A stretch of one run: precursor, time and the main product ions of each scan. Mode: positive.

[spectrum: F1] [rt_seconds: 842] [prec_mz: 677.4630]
- 186.1063 = 9
- 206.1403 = 9
- 387.7560 = 11
- 401.2820 = 12
- 421.2763 = 13
- 431.2761 = 11
- 484.5363 = 14
- 484.8091 = 23
- 497.3282 = 13
- 579.4811 = 8
- 587.4156 = 12
- 610.2642 = 10
- 653.7722 = 11
- 677.4730 = 100

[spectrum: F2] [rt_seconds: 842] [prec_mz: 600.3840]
- 131.0694 = 64
- 133.0793 = 70
- 133.0863 = 56
- 169.0830 = 86
- 176.1361 = 81
- 211.0564 = 56
- 283.2156 = 58
- 305.1567 = 69
- 480.3546 = 100
- 517.2552 = 67
- 518.4277 = 58
- 519.9544 = 56
- 537.3929 = 86
- 559.4108 = 56

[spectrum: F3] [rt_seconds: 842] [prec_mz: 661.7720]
- 57.0341 = 79
- 79.0549 = 56
- 166.1024 = 55
- 313.2774 = 59
- 352.2055 = 39
- 403.2423 = 41
- 411.2628 = 92
- 431.7880 = 82
- 435.3199 = 50
- 466.2913 = 56
- 493.4482 = 41
- 551.3137 = 73
- 613.3967 = 100
- 634.0967 = 48

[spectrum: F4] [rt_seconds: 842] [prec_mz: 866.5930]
- 231.0975 = 1
- 299.1849 = 1
- 449.4109 = 1
- 450.2777 = 1
- 455.3012 = 1
- 473.9318 = 1
- 520.3649 = 1
- 575.3778 = 1
- 611.4110 = 1
- 631.2622 = 1
- 667.9434 = 1
- 692.4196 = 1
- 765.6439 = 1
- 866.5972 = 100

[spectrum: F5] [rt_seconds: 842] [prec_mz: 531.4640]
- 123.1211 = 58
- 414.7843 = 100
- 513.4722 = 91

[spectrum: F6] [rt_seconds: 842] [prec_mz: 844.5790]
- 335.2471 = 2
- 508.3393 = 2
- 515.3352 = 2
- 538.3285 = 2
- 560.4409 = 2
- 562.6689 = 2
- 618.4337 = 2
- 629.1862 = 2
- 684.4703 = 2
- 759.5334 = 2
- 772.5356 = 3
- 799.6410 = 2
- 822.4714 = 3
- 844.5752 = 100

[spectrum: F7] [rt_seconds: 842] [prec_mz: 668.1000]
- 117.0940 = 12
- 157.1273 = 25
- 331.0267 = 17
- 385.1928 = 24
- 407.3083 = 17
- 506.4750 = 16
- 527.2969 = 27
- 554.8637 = 23
- 595.1891 = 12
- 609.0659 = 12
- 634.7391 = 12
- 640.9474 = 13
- 656.5681 = 12
- 668.0934 = 100

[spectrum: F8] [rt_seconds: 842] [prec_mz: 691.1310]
- 227.2050 = 12
- 229.0656 = 19
- 231.1665 = 21
- 356.0817 = 16
- 360.7135 = 15
- 425.0548 = 12
- 505.4673 = 14
- 510.2829 = 12
- 589.1920 = 48
- 592.4034 = 22
- 640.4772 = 23
- 649.7607 = 14
- 679.4709 = 14
- 691.1394 = 100

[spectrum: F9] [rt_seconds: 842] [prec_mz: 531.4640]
- 531.3262 = 1
- 531.3663 = 3
- 531.3916 = 18
- 531.4872 = 100

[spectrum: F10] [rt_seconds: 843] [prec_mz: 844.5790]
- 101.0982 = 1
- 151.0992 = 1
- 332.2300 = 1
- 401.2114 = 1
- 501.4631 = 1
- 621.4254 = 1
- 700.6714 = 3
- 735.5985 = 1
- 764.5700 = 1
- 771.5425 = 1
- 816.0530 = 2
- 816.5814 = 1
- 829.3270 = 1
- 844.5812 = 100

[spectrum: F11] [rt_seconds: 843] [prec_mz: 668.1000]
- 115.0762 = 3
- 144.0827 = 4
- 271.2462 = 3
- 363.2895 = 3
- 392.3767 = 3
- 421.3712 = 3
- 564.3909 = 3
- 607.3965 = 3
- 623.4488 = 3
- 624.5255 = 3
- 632.5266 = 3
- 633.5545 = 5
- 649.4265 = 5
- 668.1094 = 100

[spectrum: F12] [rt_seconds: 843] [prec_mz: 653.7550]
- 165.1282 = 38
- 174.1287 = 53
- 281.0471 = 38
- 291.2218 = 100
- 313.2184 = 38
- 429.2440 = 53
- 438.4549 = 53
- 504.3333 = 40
- 593.3752 = 43
- 612.4831 = 45
- 617.5755 = 57
- 618.5325 = 98
- 635.8420 = 45
- 651.6770 = 43

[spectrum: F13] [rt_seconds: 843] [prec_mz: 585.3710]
- 89.0598 = 28
- 124.1091 = 25
- 175.1139 = 25
- 271.1696 = 33
- 284.2967 = 39
- 334.3832 = 33
- 378.1545 = 30
- 524.3949 = 100
- 530.3228 = 29
- 544.2642 = 95
- 544.4493 = 39
- 545.3100 = 30
- 562.9401 = 30

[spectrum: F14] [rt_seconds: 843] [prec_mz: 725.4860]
- 107.0889 = 21
- 197.1209 = 22
- 215.1593 = 23
- 265.1669 = 22
- 339.2492 = 56
- 361.2313 = 23
- 396.7423 = 24
- 420.2726 = 22
- 569.8778 = 25
- 635.4099 = 22
- 668.5200 = 40
- 685.4408 = 40
- 685.4575 = 100
- 725.4919 = 22

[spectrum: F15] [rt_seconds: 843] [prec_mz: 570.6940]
- 133.0833 = 100
- 133.0928 = 40
- 135.0995 = 23
- 195.1120 = 22
- 310.3227 = 53
- 329.1058 = 23
- 336.2847 = 53
- 371.2311 = 48
- 371.2520 = 60
- 372.0767 = 25
- 427.2152 = 28
- 511.4274 = 29
- 530.4369 = 54
- 531.4048 = 28

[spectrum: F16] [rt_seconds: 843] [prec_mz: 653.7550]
- 115.0820 = 31
- 123.1190 = 30
- 171.1305 = 32
- 206.1457 = 100
- 240.2224 = 31
- 398.1294 = 43
- 401.2896 = 35
- 438.7892 = 38
- 466.3708 = 46
- 476.2834 = 42
- 485.9086 = 36
- 531.7040 = 77
- 587.3506 = 52
- 624.2679 = 30

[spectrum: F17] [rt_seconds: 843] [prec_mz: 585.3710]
- 177.1222 = 83
- 189.1547 = 40
- 229.1211 = 43
- 295.1119 = 53
- 318.2453 = 100
- 325.6886 = 68
- 395.0744 = 70
- 501.1313 = 49
- 517.9427 = 43
- 543.7710 = 38
- 544.4032 = 47
- 545.3922 = 51
- 568.5101 = 62
- 575.7579 = 91

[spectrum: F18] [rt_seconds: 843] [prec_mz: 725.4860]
- 194.1252 = 75
- 215.1480 = 75
- 329.0356 = 58
- 377.2234 = 65
- 410.2007 = 54
- 505.8205 = 70
- 584.8665 = 60
- 641.4537 = 53
- 677.4677 = 98
- 685.4387 = 86
- 690.5186 = 91
- 692.9733 = 61
- 721.6396 = 100
- 725.4881 = 95

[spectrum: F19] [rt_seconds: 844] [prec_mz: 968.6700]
- 299.2244 = 1
- 311.3346 = 1
- 487.8672 = 1
- 507.4152 = 1
- 528.4327 = 2
- 539.4395 = 1
- 579.3090 = 1
- 613.3930 = 1
- 634.4324 = 2
- 888.6086 = 1
- 889.6072 = 1
- 897.9559 = 2
- 923.6457 = 1
- 968.6588 = 100

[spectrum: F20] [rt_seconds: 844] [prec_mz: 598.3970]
- 133.0881 = 29
- 189.1592 = 26
- 249.1894 = 21
- 265.1053 = 28
- 273.1899 = 66
- 424.7615 = 21
- 429.3873 = 21
- 453.8070 = 68
- 473.3085 = 31
- 525.3519 = 21
- 560.8704 = 44
- 573.2041 = 34
- 575.8757 = 100
- 581.4531 = 21

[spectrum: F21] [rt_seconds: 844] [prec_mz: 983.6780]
- 117.0968 = 3
- 302.2097 = 11
- 501.3490 = 5
- 578.4229 = 3
- 640.9111 = 3
- 707.0045 = 3
- 712.1180 = 3
- 817.0641 = 3
- 899.6925 = 4
- 966.7824 = 4
- 968.0746 = 5
- 978.0773 = 4
- 980.1647 = 3
- 983.6665 = 100

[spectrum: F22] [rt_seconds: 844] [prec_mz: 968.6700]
- 52.0128 = 1
- 270.7140 = 1
- 299.7631 = 1
- 307.2161 = 1
- 353.2315 = 1
- 427.3124 = 1
- 472.1524 = 1
- 502.8719 = 1
- 571.0559 = 1
- 635.7869 = 1
- 809.8762 = 1
- 968.6612 = 100

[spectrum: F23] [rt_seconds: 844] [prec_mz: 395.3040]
- 57.0714 = 49
- 69.0728 = 41
- 81.0692 = 73
- 98.9890 = 37
- 107.0542 = 82
- 121.1022 = 36
- 133.0990 = 60
- 149.1326 = 23
- 157.1075 = 100
- 161.1381 = 60
- 173.1080 = 22
- 267.0082 = 25
- 269.1968 = 34
- 307.2453 = 26

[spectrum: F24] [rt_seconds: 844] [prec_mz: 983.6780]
- 222.1114 = 3
- 371.1046 = 3
- 408.1401 = 3
- 474.2339 = 4
- 476.4165 = 3
- 570.2729 = 4
- 639.3309 = 5
- 640.3027 = 10
- 683.1096 = 3
- 839.2272 = 11
- 931.4733 = 4
- 941.0781 = 4
- 977.0574 = 3
- 983.6680 = 100

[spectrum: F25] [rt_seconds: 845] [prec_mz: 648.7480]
- 97.0683 = 60
- 115.0772 = 60
- 116.1035 = 54
- 117.0885 = 60
- 159.1426 = 62
- 194.1453 = 100
- 331.2204 = 64
- 355.2915 = 62
- 414.2263 = 54
- 417.6602 = 74
- 428.6768 = 86
- 480.4904 = 62
- 535.3660 = 66
- 621.8550 = 56

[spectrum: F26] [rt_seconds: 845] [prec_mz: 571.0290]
- 71.0867 = 26
- 95.0561 = 26
- 124.0926 = 100
- 175.1560 = 47
- 235.2447 = 39
- 252.2386 = 62
- 298.2950 = 33
- 401.2503 = 29
- 426.2462 = 33
- 439.2769 = 76
- 473.2660 = 25
- 490.7673 = 28
- 512.0084 = 84
- 528.4318 = 53

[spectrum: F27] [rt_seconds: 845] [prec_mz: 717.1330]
- 118.1002 = 5
- 157.1237 = 2
- 205.1434 = 3
- 241.2197 = 2
- 389.2385 = 2
- 478.1013 = 2
- 491.3348 = 2
- 517.0811 = 3
- 580.0138 = 3
- 601.4001 = 2
- 686.5050 = 3
- 701.4788 = 3
- 709.7941 = 6
- 717.1429 = 100

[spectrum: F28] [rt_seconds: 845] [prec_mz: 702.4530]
- 100.1146 = 56
- 134.8923 = 100
- 175.1011 = 78
- 176.1136 = 69
- 195.1399 = 49
- 214.1591 = 89
- 280.2073 = 62
- 369.2221 = 53
- 551.3312 = 82
- 607.9218 = 71
- 611.4980 = 51
- 658.5419 = 51
- 663.4673 = 51
- 679.7991 = 56

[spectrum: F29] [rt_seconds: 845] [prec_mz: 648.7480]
- 173.1141 = 24
- 173.1218 = 23
- 227.2052 = 42
- 279.0978 = 32
- 292.2431 = 35
- 351.2641 = 25
- 405.2550 = 27
- 426.2680 = 47
- 446.2860 = 100
- 597.0015 = 39
- 603.4728 = 31
- 633.9225 = 54
- 644.3084 = 24
- 646.9329 = 26

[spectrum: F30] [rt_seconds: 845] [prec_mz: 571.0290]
- 59.0478 = 30
- 133.0824 = 100
- 133.0883 = 33
- 276.2050 = 49
- 284.2823 = 34
- 335.0588 = 35
- 371.2335 = 39
- 459.1879 = 34
- 472.2784 = 31
- 481.6997 = 53
- 533.5576 = 33
- 536.4715 = 33
- 563.1058 = 34
- 567.5925 = 64

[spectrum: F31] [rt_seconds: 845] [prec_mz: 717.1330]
- 99.0820 = 3
- 100.1139 = 7
- 181.0815 = 3
- 185.0344 = 3
- 327.2914 = 4
- 342.0223 = 3
- 410.2495 = 3
- 450.1120 = 7
- 450.3803 = 8
- 482.4947 = 5
- 534.4706 = 4
- 649.3065 = 4
- 709.2052 = 5
- 717.1355 = 100

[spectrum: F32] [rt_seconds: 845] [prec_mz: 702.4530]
- 89.0639 = 66
- 175.1328 = 31
- 177.1175 = 38
- 253.1758 = 32
- 264.1553 = 32
- 281.2005 = 44
- 309.1946 = 41
- 374.2496 = 40
- 471.7071 = 44
- 503.2950 = 35
- 525.3549 = 37
- 551.3840 = 100
- 584.5457 = 35
- 674.4579 = 34

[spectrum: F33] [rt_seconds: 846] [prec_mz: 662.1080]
- 115.0722 = 19
- 186.1246 = 18
- 229.1655 = 19
- 351.2178 = 20
- 389.2596 = 26
- 405.3490 = 28
- 437.1225 = 19
- 489.8066 = 21
- 519.8396 = 24
- 551.3250 = 91
- 597.3842 = 18
- 634.4472 = 35
- 635.3932 = 21
- 662.1061 = 100

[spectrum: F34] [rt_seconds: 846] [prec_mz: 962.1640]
- 60.0610 = 1
- 671.6887 = 1
- 707.7957 = 1
- 820.6263 = 3
- 835.6702 = 1
- 871.6557 = 2
- 882.2980 = 1
- 917.2280 = 2
- 920.5774 = 1
- 927.4773 = 2
- 939.4454 = 2
- 945.6506 = 1
- 951.6685 = 1
- 962.1573 = 100

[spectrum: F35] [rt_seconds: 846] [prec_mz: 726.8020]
- 217.1465 = 5
- 275.0823 = 4
- 303.1907 = 4
- 372.2871 = 4
- 387.0887 = 9
- 442.2607 = 4
- 447.8121 = 9
- 487.3014 = 13
- 540.3034 = 4
- 647.4205 = 6
- 685.4269 = 5
- 685.4504 = 7
- 686.4486 = 4
- 726.8077 = 100

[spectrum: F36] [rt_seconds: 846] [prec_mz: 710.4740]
- 100.1157 = 48
- 157.0973 = 50
- 215.1588 = 100
- 343.2120 = 62
- 344.2099 = 57
- 436.2552 = 48
- 493.2927 = 55
- 548.3466 = 50
- 555.8655 = 50
- 581.3886 = 50
- 611.4686 = 53
- 626.4090 = 62
- 670.9450 = 74
- 679.4430 = 78

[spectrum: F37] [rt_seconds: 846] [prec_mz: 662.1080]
- 153.0960 = 52
- 154.0475 = 45
- 273.2556 = 26
- 322.2024 = 56
- 323.2810 = 35
- 375.1938 = 27
- 433.2687 = 26
- 490.8239 = 49
- 551.3642 = 38
- 580.9298 = 49
- 607.3912 = 100
- 607.4132 = 36
- 627.5435 = 37
- 662.1080 = 56

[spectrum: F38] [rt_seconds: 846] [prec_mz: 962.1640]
- 173.1167 = 2
- 281.0540 = 2
- 451.8286 = 2
- 481.8482 = 2
- 538.3992 = 4
- 589.4294 = 2
- 593.8604 = 2
- 634.0848 = 2
- 695.1073 = 2
- 772.5749 = 2
- 872.8201 = 2
- 927.6841 = 2
- 946.0215 = 2
- 962.1534 = 100

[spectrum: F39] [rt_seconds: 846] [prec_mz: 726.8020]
- 282.0607 = 49
- 452.0163 = 31
- 497.2033 = 31
- 570.8750 = 30
- 593.5199 = 36
- 609.3878 = 100
- 627.4298 = 34
- 663.2841 = 31
- 686.4476 = 88
- 686.9293 = 45
- 692.9375 = 61
- 693.4574 = 34
- 698.1209 = 31
- 712.6010 = 84

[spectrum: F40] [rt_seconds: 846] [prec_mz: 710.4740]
- 83.0932 = 35
- 155.1125 = 52
- 157.1067 = 39
- 223.1671 = 48
- 223.8113 = 60
- 283.1812 = 36
- 363.1973 = 36
- 417.2623 = 100
- 446.2796 = 45
- 474.3310 = 96
- 606.2587 = 48
- 666.4637 = 55
- 670.9612 = 93
- 675.4695 = 41

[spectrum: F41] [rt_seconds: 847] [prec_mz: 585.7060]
- 89.0607 = 54
- 124.0775 = 56
- 127.1091 = 46
- 173.1146 = 48
- 373.2312 = 46
- 377.2148 = 40
- 384.1011 = 38
- 453.2989 = 40
- 466.9948 = 52
- 470.4846 = 100
- 501.3750 = 48
- 528.3635 = 46
- 540.3820 = 38
- 544.2833 = 44

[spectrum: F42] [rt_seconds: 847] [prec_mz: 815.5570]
- 117.0904 = 1
- 325.2098 = 2
- 357.0789 = 1
- 373.2383 = 1
- 396.3681 = 1
- 482.1873 = 1
- 488.1619 = 1
- 528.1743 = 1
- 660.2567 = 2
- 711.3384 = 1
- 714.8892 = 3
- 743.6025 = 1
- 800.4689 = 1
- 815.5588 = 100

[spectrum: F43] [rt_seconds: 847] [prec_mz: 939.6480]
- 215.1397 = 2
- 289.2095 = 2
- 475.0113 = 2
- 559.5680 = 1
- 668.1664 = 1
- 676.8765 = 1
- 679.4199 = 1
- 753.6773 = 1
- 790.2277 = 1
- 797.3740 = 1
- 819.0730 = 3
- 855.1813 = 1
- 898.5576 = 1
- 939.6436 = 100

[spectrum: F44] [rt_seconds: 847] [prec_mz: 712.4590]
- 181.1336 = 2
- 387.2578 = 2
- 461.1972 = 2
- 464.3103 = 2
- 473.7046 = 2
- 474.0193 = 2
- 497.8391 = 2
- 544.1805 = 3
- 581.3796 = 2
- 601.2809 = 2
- 667.0776 = 3
- 710.4823 = 2
- 712.4664 = 100

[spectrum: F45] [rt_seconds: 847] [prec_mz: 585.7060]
- 89.0578 = 44
- 145.1007 = 35
- 171.1130 = 100
- 177.1095 = 36
- 182.1219 = 33
- 289.2385 = 38
- 372.2259 = 36
- 386.2885 = 44
- 387.2415 = 47
- 399.3131 = 47
- 458.3724 = 40
- 505.2576 = 71
- 544.2905 = 51
- 557.3523 = 42

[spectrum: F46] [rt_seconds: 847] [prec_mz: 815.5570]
- 88.0739 = 1
- 117.0899 = 1
- 173.1138 = 1
- 416.1362 = 1
- 482.3859 = 1
- 559.4521 = 1
- 581.4260 = 1
- 661.6608 = 1
- 706.0498 = 1
- 726.5019 = 1
- 769.4857 = 1
- 797.6271 = 2
- 808.0599 = 1
- 815.5602 = 100

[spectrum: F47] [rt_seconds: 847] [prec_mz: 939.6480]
- 165.1212 = 1
- 341.2281 = 1
- 483.8322 = 1
- 486.8081 = 1
- 487.3336 = 1
- 523.4700 = 1
- 540.8984 = 4
- 698.1104 = 1
- 737.0718 = 3
- 776.5317 = 2
- 858.9075 = 1
- 892.6224 = 1
- 901.4305 = 1
- 939.6421 = 100

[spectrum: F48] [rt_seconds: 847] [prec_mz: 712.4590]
- 59.0491 = 44
- 148.0686 = 50
- 157.1221 = 43
- 213.1091 = 41
- 274.1740 = 60
- 341.3419 = 49
- 372.1962 = 41
- 437.3087 = 41
- 440.3198 = 37
- 441.9764 = 38
- 592.8782 = 100
- 639.7643 = 38
- 699.1427 = 41
- 707.4099 = 75

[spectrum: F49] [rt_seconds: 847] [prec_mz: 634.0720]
- 177.1051 = 27
- 183.1878 = 89
- 303.1058 = 26
- 319.1283 = 27
- 341.8275 = 28
- 375.2709 = 41
- 391.2058 = 43
- 412.2721 = 27
- 446.7208 = 26
- 504.9183 = 100
- 516.3744 = 45
- 532.6136 = 45
- 547.1351 = 24
- 590.5923 = 41

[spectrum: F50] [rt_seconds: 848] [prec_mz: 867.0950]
- 159.1343 = 1
- 203.1359 = 1
- 229.1620 = 1
- 415.1280 = 1
- 466.2145 = 1
- 512.2015 = 1
- 565.4866 = 1
- 581.1630 = 1
- 589.2864 = 1
- 667.5638 = 1
- 762.3962 = 1
- 776.5226 = 1
- 790.3613 = 1
- 867.0939 = 100

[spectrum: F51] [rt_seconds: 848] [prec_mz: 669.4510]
- 144.0835 = 100
- 238.9967 = 43
- 321.7083 = 39
- 362.9599 = 49
- 373.9669 = 43
- 558.6499 = 36
- 564.3953 = 45
- 581.2126 = 43
- 605.0574 = 62
- 633.4882 = 55
- 633.5145 = 46
- 634.5115 = 97
- 635.5771 = 65
- 656.7198 = 42

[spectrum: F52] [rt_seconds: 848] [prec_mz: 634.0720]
- 83.0852 = 33
- 117.0892 = 33
- 141.1020 = 100
- 195.0975 = 39
- 228.0569 = 42
- 229.0703 = 70
- 273.1009 = 30
- 325.2631 = 33
- 376.2270 = 41
- 379.2444 = 36
- 413.3522 = 41
- 509.4463 = 36
- 596.2317 = 31
- 612.4146 = 53

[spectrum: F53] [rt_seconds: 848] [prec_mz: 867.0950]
- 116.0798 = 1
- 190.1035 = 1
- 283.2925 = 1
- 410.3063 = 1
- 505.3488 = 1
- 508.5187 = 1
- 619.4117 = 1
- 654.8848 = 1
- 754.4459 = 1
- 781.6072 = 1
- 790.7892 = 1
- 817.0950 = 2
- 855.4287 = 1
- 867.0958 = 100

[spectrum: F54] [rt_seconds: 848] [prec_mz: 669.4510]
- 59.0529 = 65
- 103.0753 = 33
- 133.0855 = 27
- 173.1150 = 27
- 185.1218 = 83
- 413.8499 = 34
- 447.2997 = 33
- 503.9599 = 29
- 621.4393 = 72
- 625.4836 = 28
- 631.6990 = 30
- 632.4641 = 33
- 633.5209 = 35
- 634.5048 = 100

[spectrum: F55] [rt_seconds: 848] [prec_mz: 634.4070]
- 71.0864 = 47
- 173.1166 = 44
- 229.1830 = 44
- 243.1608 = 49
- 266.1843 = 69
- 319.2258 = 69
- 441.3500 = 49
- 473.3671 = 58
- 505.3651 = 100
- 553.4899 = 64
- 557.0107 = 87
- 565.2952 = 47
- 578.3842 = 58
- 606.3372 = 53

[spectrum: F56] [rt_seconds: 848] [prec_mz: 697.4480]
- 115.0800 = 29
- 173.0992 = 84
- 175.1336 = 29
- 179.1290 = 100
- 270.1683 = 28
- 272.0875 = 34
- 377.2203 = 28
- 461.2982 = 38
- 504.8336 = 45
- 505.3456 = 33
- 528.4199 = 30
- 545.4213 = 37
- 607.4265 = 41
- 685.8854 = 43

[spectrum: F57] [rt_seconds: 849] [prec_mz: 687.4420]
- 233.1865 = 48
- 275.0973 = 69
- 275.3089 = 42
- 283.0706 = 49
- 297.0932 = 83
- 355.0710 = 100
- 356.0578 = 53
- 356.0717 = 62
- 356.0938 = 62
- 357.0701 = 58
- 357.0803 = 42
- 372.1022 = 44
- 562.4167 = 51
- 667.9268 = 65

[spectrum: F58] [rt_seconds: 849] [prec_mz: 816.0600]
- 175.1342 = 2
- 307.2095 = 2
- 355.0710 = 3
- 355.2493 = 2
- 503.5096 = 2
- 521.3783 = 2
- 581.7554 = 2
- 659.3838 = 2
- 695.8409 = 2
- 757.1135 = 2
- 774.5366 = 2
- 781.5077 = 2
- 783.5016 = 3
- 816.0626 = 100

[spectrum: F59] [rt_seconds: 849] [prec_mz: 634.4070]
- 85.1103 = 23
- 173.1179 = 30
- 227.2065 = 26
- 251.2397 = 26
- 263.1194 = 22
- 336.9901 = 23
- 411.3774 = 26
- 458.2839 = 24
- 475.4864 = 33
- 495.3628 = 100
- 503.4281 = 38
- 509.1785 = 35
- 516.2583 = 24
- 520.4299 = 67

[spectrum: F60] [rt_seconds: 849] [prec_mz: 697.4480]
- 172.1138 = 51
- 223.1379 = 43
- 244.1569 = 84
- 289.2250 = 46
- 293.2071 = 66
- 314.2716 = 44
- 341.1624 = 36
- 418.9559 = 100
- 455.2907 = 74
- 509.4609 = 72
- 538.3339 = 41
- 600.5786 = 51
- 613.5383 = 66
- 622.9576 = 39

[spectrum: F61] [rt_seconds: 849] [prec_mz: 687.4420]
- 297.0912 = 30
- 298.0835 = 23
- 299.0859 = 43
- 341.0259 = 35
- 355.0763 = 100
- 356.0639 = 73
- 356.0812 = 30
- 357.0728 = 83
- 367.1471 = 22
- 371.1011 = 22
- 372.1147 = 24
- 373.0973 = 41
- 431.0938 = 23
- 687.4385 = 96

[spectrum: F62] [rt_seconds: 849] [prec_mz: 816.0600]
- 173.1605 = 3
- 180.1580 = 3
- 221.0958 = 5
- 296.1882 = 2
- 297.2383 = 2
- 381.2472 = 2
- 452.0035 = 2
- 587.3840 = 4
- 622.4316 = 2
- 634.6290 = 2
- 687.4531 = 4
- 728.5829 = 3
- 774.4854 = 2
- 816.0599 = 100

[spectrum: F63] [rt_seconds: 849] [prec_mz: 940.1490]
- 291.2331 = 2
- 339.1733 = 1
- 567.4832 = 2
- 654.7478 = 1
- 663.5247 = 4
- 828.6883 = 2
- 839.5474 = 1
- 841.2053 = 1
- 883.5543 = 1
- 909.6866 = 1
- 940.1452 = 100

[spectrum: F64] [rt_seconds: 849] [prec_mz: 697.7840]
- 233.1721 = 2
- 244.8726 = 2
- 309.2803 = 2
- 311.2976 = 3
- 319.2108 = 2
- 362.2716 = 4
- 384.2279 = 2
- 401.1595 = 4
- 491.0331 = 2
- 503.3155 = 2
- 573.4310 = 2
- 587.0240 = 2
- 619.3989 = 2
- 697.7939 = 100

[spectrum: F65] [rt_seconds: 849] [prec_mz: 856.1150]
- 157.0973 = 14
- 186.1276 = 24
- 215.1390 = 43
- 215.1666 = 14
- 302.7027 = 14
- 313.2080 = 26
- 389.2505 = 25
- 432.1001 = 35
- 436.0834 = 14
- 436.0934 = 22
- 519.1765 = 19
- 735.4774 = 19
- 841.0675 = 15
- 856.1129 = 100

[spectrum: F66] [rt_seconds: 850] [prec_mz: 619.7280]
- 113.1083 = 19
- 137.0908 = 29
- 177.1135 = 27
- 252.1890 = 17
- 307.1748 = 21
- 323.1450 = 25
- 335.2622 = 17
- 381.1543 = 25
- 406.2334 = 17
- 411.3048 = 17
- 451.4350 = 21
- 535.0613 = 100
- 540.8718 = 27
- 600.4579 = 19

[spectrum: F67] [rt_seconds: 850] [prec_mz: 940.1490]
- 191.0776 = 1
- 481.2473 = 1
- 573.9061 = 2
- 597.0091 = 1
- 644.3900 = 2
- 662.4861 = 1
- 697.7941 = 1
- 711.9370 = 3
- 760.8481 = 3
- 767.8494 = 2
- 867.6010 = 1
- 873.5881 = 1
- 898.0891 = 1
- 940.1430 = 100

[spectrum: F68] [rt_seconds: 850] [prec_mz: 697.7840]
- 180.1157 = 100
- 211.1307 = 47
- 217.0936 = 45
- 281.2983 = 30
- 419.2891 = 53
- 438.2755 = 31
- 453.4441 = 42
- 462.7847 = 31
- 507.3414 = 33
- 582.5139 = 30
- 626.4789 = 48
- 635.5553 = 81
- 639.4429 = 33
- 669.9730 = 33

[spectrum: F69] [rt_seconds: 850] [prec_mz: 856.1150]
- 117.0966 = 100
- 186.1222 = 65
- 187.1268 = 56
- 215.1412 = 41
- 264.1791 = 41
- 302.2011 = 62
- 331.2227 = 48
- 452.3451 = 48
- 580.6347 = 49
- 621.4387 = 53
- 688.1423 = 39
- 792.5412 = 39
- 793.5170 = 38
- 795.5305 = 49

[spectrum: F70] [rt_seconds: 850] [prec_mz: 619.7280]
- 108.0881 = 33
- 125.1333 = 46
- 206.8167 = 48
- 207.9758 = 35
- 256.2274 = 37
- 267.1992 = 35
- 293.2072 = 39
- 429.2242 = 52
- 443.2675 = 61
- 444.7337 = 37
- 487.1275 = 69
- 516.7459 = 100
- 522.2051 = 48
- 573.4514 = 61

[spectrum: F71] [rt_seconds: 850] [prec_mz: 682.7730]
- 108.0857 = 3
- 109.1008 = 3
- 274.2712 = 6
- 304.1367 = 16
- 321.2405 = 3
- 323.0913 = 7
- 337.2143 = 3
- 371.0882 = 4
- 458.3613 = 5
- 468.4476 = 4
- 513.4119 = 3
- 593.9387 = 3
- 674.5203 = 3
- 682.7781 = 100

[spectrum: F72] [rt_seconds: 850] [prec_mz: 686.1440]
- 223.0623 = 12
- 223.0740 = 11
- 281.0366 = 6
- 281.0529 = 16
- 282.0521 = 6
- 298.0850 = 6
- 355.0717 = 100
- 356.0552 = 9
- 356.0727 = 11
- 371.1008 = 31
- 371.1189 = 9
- 372.1051 = 13
- 548.8236 = 7
- 555.3686 = 6

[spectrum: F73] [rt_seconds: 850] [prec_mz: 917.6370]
- 147.0852 = 2
- 241.2588 = 2
- 261.2343 = 2
- 356.2923 = 2
- 373.1152 = 2
- 390.2122 = 2
- 467.4585 = 3
- 515.4707 = 3
- 612.3625 = 1
- 721.9962 = 2
- 760.5471 = 1
- 804.8387 = 2
- 910.4194 = 3
- 917.6265 = 100

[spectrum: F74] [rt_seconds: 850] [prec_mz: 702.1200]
- 74.0931 = 63
- 253.1510 = 61
- 273.2203 = 59
- 297.2530 = 68
- 432.7866 = 59
- 469.2420 = 59
- 485.4187 = 68
- 504.3146 = 63
- 509.9697 = 71
- 592.7029 = 61
- 618.5696 = 61
- 656.5706 = 90
- 668.4557 = 100
- 673.4601 = 90

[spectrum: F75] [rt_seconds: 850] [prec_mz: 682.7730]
- 115.0772 = 78
- 117.0837 = 43
- 178.1143 = 29
- 263.2417 = 38
- 312.1477 = 58
- 356.0742 = 29
- 359.1572 = 30
- 465.2543 = 30
- 480.3546 = 39
- 549.3744 = 35
- 612.4068 = 100
- 627.4825 = 35
- 647.5325 = 38
- 659.7606 = 61

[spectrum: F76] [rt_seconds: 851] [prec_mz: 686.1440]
- 186.1251 = 14
- 223.0642 = 28
- 223.0734 = 31
- 281.0589 = 60
- 297.0827 = 18
- 325.3164 = 11
- 355.0746 = 100
- 356.0690 = 27
- 356.0853 = 11
- 371.0997 = 70
- 372.1147 = 12
- 573.2826 = 12
- 620.4135 = 14
- 682.4501 = 13

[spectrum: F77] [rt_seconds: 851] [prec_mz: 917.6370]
- 373.2517 = 2
- 442.6884 = 2
- 496.5786 = 4
- 515.9434 = 2
- 607.8575 = 5
- 609.1140 = 2
- 634.0904 = 3
- 687.0662 = 2
- 705.6946 = 2
- 767.2782 = 2
- 790.5187 = 4
- 837.6176 = 2
- 860.2137 = 3
- 917.6437 = 100

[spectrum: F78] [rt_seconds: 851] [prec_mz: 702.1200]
- 100.1141 = 51
- 108.0860 = 69
- 133.0844 = 39
- 141.0996 = 41
- 151.1126 = 44
- 175.1427 = 100
- 358.0082 = 58
- 504.3033 = 42
- 669.4536 = 37
- 685.5189 = 42
- 685.6953 = 71
- 690.3734 = 85
- 692.6656 = 41
- 696.9229 = 68

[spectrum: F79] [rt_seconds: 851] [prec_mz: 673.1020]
- 113.1308 = 3
- 117.0501 = 3
- 243.2219 = 7
- 260.0706 = 5
- 309.1181 = 5
- 359.2761 = 4
- 395.2249 = 3
- 407.0551 = 3
- 476.3077 = 6
- 608.3980 = 3
- 617.3044 = 4
- 628.2942 = 5
- 654.8011 = 3
- 673.1106 = 100

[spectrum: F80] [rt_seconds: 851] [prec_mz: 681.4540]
- 59.0531 = 61
- 235.1961 = 57
- 279.2043 = 61
- 320.1181 = 57
- 371.2421 = 64
- 424.2713 = 75
- 438.1016 = 100
- 527.3500 = 57
- 590.3564 = 66
- 590.6653 = 66
- 601.6107 = 55
- 611.4153 = 77
- 611.9025 = 59
- 653.4234 = 89

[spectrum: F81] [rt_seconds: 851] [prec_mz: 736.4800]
- 117.0949 = 4
- 222.2242 = 3
- 223.0943 = 3
- 277.1753 = 4
- 305.2495 = 4
- 408.0169 = 3
- 485.2969 = 3
- 512.2953 = 5
- 539.6206 = 4
- 561.3646 = 3
- 597.5569 = 3
- 621.4282 = 5
- 721.8239 = 3
- 736.4909 = 100

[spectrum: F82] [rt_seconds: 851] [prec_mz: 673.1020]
- 89.0588 = 60
- 221.1284 = 75
- 223.1402 = 57
- 380.2350 = 73
- 397.3412 = 65
- 415.2686 = 50
- 463.3526 = 53
- 467.1937 = 60
- 494.7991 = 57
- 566.3768 = 100
- 589.9557 = 53
- 622.5072 = 50
- 633.4590 = 60
- 655.8098 = 50

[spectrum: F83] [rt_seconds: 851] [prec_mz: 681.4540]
- 99.0861 = 71
- 173.1567 = 69
- 189.1581 = 69
- 219.1476 = 98
- 256.1627 = 65
- 273.0738 = 59
- 329.1985 = 57
- 377.0546 = 53
- 546.4634 = 59
- 553.3417 = 69
- 608.3319 = 57
- 653.4644 = 73
- 653.7675 = 100
- 654.4327 = 63

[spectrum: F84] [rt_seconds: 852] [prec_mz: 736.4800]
- 100.1097 = 3
- 192.1445 = 4
- 198.0533 = 2
- 295.0915 = 2
- 456.7659 = 2
- 575.5046 = 3
- 583.6617 = 3
- 656.2474 = 2
- 691.4842 = 2
- 691.5359 = 3
- 709.6850 = 2
- 713.4689 = 4
- 725.6367 = 3
- 736.4896 = 100

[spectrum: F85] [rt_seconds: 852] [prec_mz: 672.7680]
- 139.1097 = 43
- 274.9535 = 66
- 310.1216 = 38
- 335.1883 = 100
- 359.2314 = 43
- 406.2964 = 49
- 429.2403 = 38
- 452.3515 = 40
- 527.2509 = 38
- 552.3047 = 45
- 594.4957 = 43
- 627.5676 = 55
- 634.5110 = 47
- 655.5648 = 51

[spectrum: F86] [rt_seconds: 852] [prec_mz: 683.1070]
- 74.0952 = 2
- 109.1057 = 4
- 115.0797 = 2
- 145.1073 = 2
- 160.1422 = 3
- 191.1234 = 1
- 377.2281 = 2
- 409.3073 = 2
- 428.3065 = 4
- 584.3752 = 2
- 585.4751 = 1
- 644.4331 = 1
- 667.8040 = 3
- 683.1164 = 100

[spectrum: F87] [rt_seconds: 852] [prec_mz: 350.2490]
- 136.0432 = 29
- 215.0821 = 56
- 221.1228 = 77
- 223.9737 = 45
- 225.1624 = 40
- 249.1445 = 48
- 263.1416 = 46
- 263.1523 = 34
- 277.1342 = 100
- 291.1487 = 32
- 292.1616 = 36
- 305.1754 = 34
- 334.2791 = 32
- 343.7982 = 32

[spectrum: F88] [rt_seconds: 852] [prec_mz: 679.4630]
- 115.0770 = 4
- 117.0851 = 4
- 233.1700 = 3
- 291.2275 = 3
- 358.1396 = 3
- 391.2455 = 5
- 407.3039 = 3
- 424.2859 = 4
- 463.2828 = 4
- 521.3397 = 3
- 540.7761 = 3
- 621.4236 = 6
- 633.3702 = 4
- 679.4543 = 100

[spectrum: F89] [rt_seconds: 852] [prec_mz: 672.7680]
- 141.1678 = 100
- 366.3049 = 54
- 392.3285 = 59
- 421.2271 = 51
- 470.3491 = 54
- 499.5541 = 97
- 537.9678 = 54
- 555.1283 = 51
- 605.4899 = 79
- 607.3198 = 95
- 633.4394 = 62
- 655.7863 = 54
- 657.4773 = 56
- 660.4716 = 54

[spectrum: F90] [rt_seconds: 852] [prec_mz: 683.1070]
- 136.0921 = 2
- 177.1194 = 2
- 326.0960 = 2
- 337.1470 = 2
- 529.4323 = 2
- 530.4858 = 4
- 556.1566 = 2
- 594.5895 = 2
- 600.7216 = 3
- 600.9836 = 2
- 601.8040 = 2
- 657.9905 = 2
- 661.4254 = 2
- 683.1166 = 100

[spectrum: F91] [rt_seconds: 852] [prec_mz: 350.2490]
- 67.0558 = 34
- 98.9832 = 33
- 149.1367 = 41
- 193.0806 = 31
- 207.1122 = 44
- 247.1673 = 30
- 279.1803 = 100
- 313.0927 = 31
- 333.2098 = 36

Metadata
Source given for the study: cover crops
Study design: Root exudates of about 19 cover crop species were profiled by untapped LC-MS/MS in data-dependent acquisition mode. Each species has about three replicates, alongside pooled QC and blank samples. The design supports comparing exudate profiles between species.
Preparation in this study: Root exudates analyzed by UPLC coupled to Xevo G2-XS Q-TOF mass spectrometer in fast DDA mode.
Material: root exudate
Dataset: CoverCrop RootExudates LCMS/MS DDA
